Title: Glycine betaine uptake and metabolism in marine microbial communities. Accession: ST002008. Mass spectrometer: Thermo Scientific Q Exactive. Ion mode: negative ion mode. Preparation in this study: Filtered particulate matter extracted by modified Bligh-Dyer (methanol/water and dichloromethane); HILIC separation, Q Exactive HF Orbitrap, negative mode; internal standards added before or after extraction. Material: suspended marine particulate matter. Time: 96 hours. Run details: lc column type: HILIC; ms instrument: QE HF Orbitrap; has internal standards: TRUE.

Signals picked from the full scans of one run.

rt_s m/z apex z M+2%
952 97.0396 2.0e5 - -
952 99.0188 1.8e5 - -
952 304.9204 1.0e5 - -
953 92.0242 4.9e5 - -
953 165.0186 3.6e5 - -
953 256.9111 2.5e5 - -
953 114.0185 1.2e5 - -
953 166.0536 1.0e5 - -
954 60.9667 4.0e5 - -
954 203.9284 1.3e5 - -
955 88.0028 1.5e5 - -
955 93.0082 1.2e5 - -
956 87.0188 1.4e5 - -
958 172.9761 3.3e5 - -
958 125.0346 2.0e5 - -
958 115.0390 1.6e5 - -
959 210.0591 2.0e5 - -
960 61.0045 2.5e5 - -
960 286.8886 1.3e5 - -
961 60.9774 1.8e5 - -
961 245.9139 1.8e5 - -
961 198.9556 1.4e5 - -
963 140.9646 3.9e5 - -
963 236.9148 1.9e5 - -
963 213.0729 1.6e5 - -
964 244.9035 1.8e5 - -
964 232.9240 1.2e5 - -
966 98.9657 1.6e5 - -
967 163.0617 5.7e5 - -
967 65.0134 5.0e5 - -
967 122.0349 4.3e5 - -
967 159.0668 3.8e5 - -
967 90.0086 2.5e5 - -
967 214.9334 2.3e5 - -
967 184.0621 1.9e5 - -
967 190.0729 1.9e5 - -
967 177.0775 1.7e5 - -
967 253.9028 1.7e5 - -
967 198.0781 1.6e5 - -
967 66.0085 3.2e5 - -
967 111.0553 2.2e5 - -
967 149.0459 2.1e5 - -
967 65.9972 2.1e5 - -
967 97.0396 1.9e5 - -
967 114.0185 1.7e5 - -
967 161.0460 1.3e5 - -
968 61.0269 2.6e5 - -
968 117.0182 1.6e5 - -
968 248.9226 1.3e5 - -
969 105.0447 4.6e5 - -
969 238.9485 2.8e5 - -
969 189.0776 2.2e5 - -
969 210.0783 1.4e5 - -
969 146.0715 1.3e5 - -
969 105.9348 1.2e5 - -
971 348.8698 1.3e5 - -
972 240.9461 1.1e5 - -
972 222.9297 1.0e5 - -
972 174.9736 9.3e4 - -
975 249.9703 1.6e5 - -
975 88.0028 1.3e5 - -
975 112.9845 9.3e4 - -
977 60.9567 3.4e5 - -
978 256.8908 1.4e5 - -
980 80.0106 1.3e5 - -
980 138.0187 1.1e5 - -
981 166.0535 1.1e5 - -
983 61.0093 1.4e5 - -
983 192.9718 9.2e4 - -
984 227.9961 2.0e5 - -
984 132.9834 5.2e5 - -
987 339.9046 1.6e5 - -
987 266.9097 8.7e4 - -
987 304.9206 1.4e5 - -
988 88.0028 1.2e5 - -
989 198.0781 1.7e5 - -
989 63.9995 1.6e5 - -
989 190.0729 1.5e5 - -
989 138.0187 1.0e5 - -
989 113.0345 9.4e4 - -
989 298.8959 9.3e4 - -
990 289.8976 1.3e5 - -
991 61.0271 3.3e5 - -
991 203.9284 2.0e5 - -
991 171.1382 1.2e5 - -
992 116.9275 4.6e5 - -
993 257.9214 1.2e5 - -
994 61.0168 4.8e5 - -
994 230.9670 1.1e5 - -
994 112.9981 9.4e4 - -
995 73.0283 1.9e5 - -
996 245.9138 1.5e5 - -
996 294.9058 1.2e5 - -
997 134.9809 2.3e5 - -
997 146.0350 8.4e4 - -
999 162.9593 9.9e4 - -
1000 286.8888 1.3e5 - -
1000 166.0534 1.2e5 - -
1001 61.0359 3.0e5 - -
1001 61.9987 1.9e5 - -
